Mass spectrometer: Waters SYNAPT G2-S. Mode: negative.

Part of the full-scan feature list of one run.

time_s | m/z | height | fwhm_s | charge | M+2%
625 | 800.716 | 3.0e2 | 68 | - | -
625 | 146.923 | 2.9e2 | 68 | - | -
625 | 848.726 | 2.9e2 | 44 | - | -
625 | 296.871 | 2.7e2 | 84 | - | -
625 | 172.958 | 2.6e2 | 28 | - | -
625 | 814.704 | 2.2e2 | 25 | - | -
628 | 426.834 | 3.8e2 | 36 | - | -
628 | 696.773 | 3.6e2 | 32 | - | -
628 | 142.927 | 2.9e2 | 128 | - | -
628 | 374.821 | 2.1e2 | 56 | - | -
628 | 762.744 | 2.0e2 | 25 | - | -
628 | 444.889 | 1.9e2 | 81 | - | -
632 | 364.860 | 3.4e2 | 77 | - | -
632 | 780.729 | 2.8e2 | 61 | - | -
632 | 816.782 | 2.6e2 | 28 | - | -
636 | 694.771 | 5.1e2 | 60 | - | -
636 | 432.848 | 4.9e2 | 61 | - | -
636 | 752.720 | 3.3e2 | 56 | - | -
636 | 134.061 | 2.9e2 | 76 | - | -
636 | 614.815 | 2.6e2 | 28 | - | -
636 | 365.139 | 2.0e2 | 23 | - | -
636 | 408.850 | 2.0e2 | 51 | - | -
640 | 834.723 | 1.8e2 | 36 | - | -
640 | 768.703 | 1.6e2 | 31 | - | -
648 | 790.748 | 3.5e2 | 53 | - | -
648 | 318.951 | 2.9e2 | 91 | - | -
648 | 589.903 | 1.7e2 | 44 | - | -
653 | 626.789 | 5.6e2 | 15 | - | -
653 | 808.827 | 3.6e2 | 96 | - | -
653 | 537.883 | 3.0e2 | 56 | - | -
653 | 521.912 | 2.6e2 | 79 | - | -
656 | 736.753 | 6.6e2 | 20 | - | -
656 | 554.857 | 3.8e2 | 84 | - | -
656 | 622.836 | 3.4e2 | 36 | - | -
656 | 538.882 | 3.2e2 | 56 | - | -
656 | 448.818 | 2.1e2 | 81 | - | -
660 | 178.051 | 1.2e3 | 253 | - | -
660 | 348.883 | 5.2e2 | 44 | - | -
660 | 280.909 | 4.7e2 | 43 | - | -
660 | 724.869 | 4.0e2 | 121 | - | -
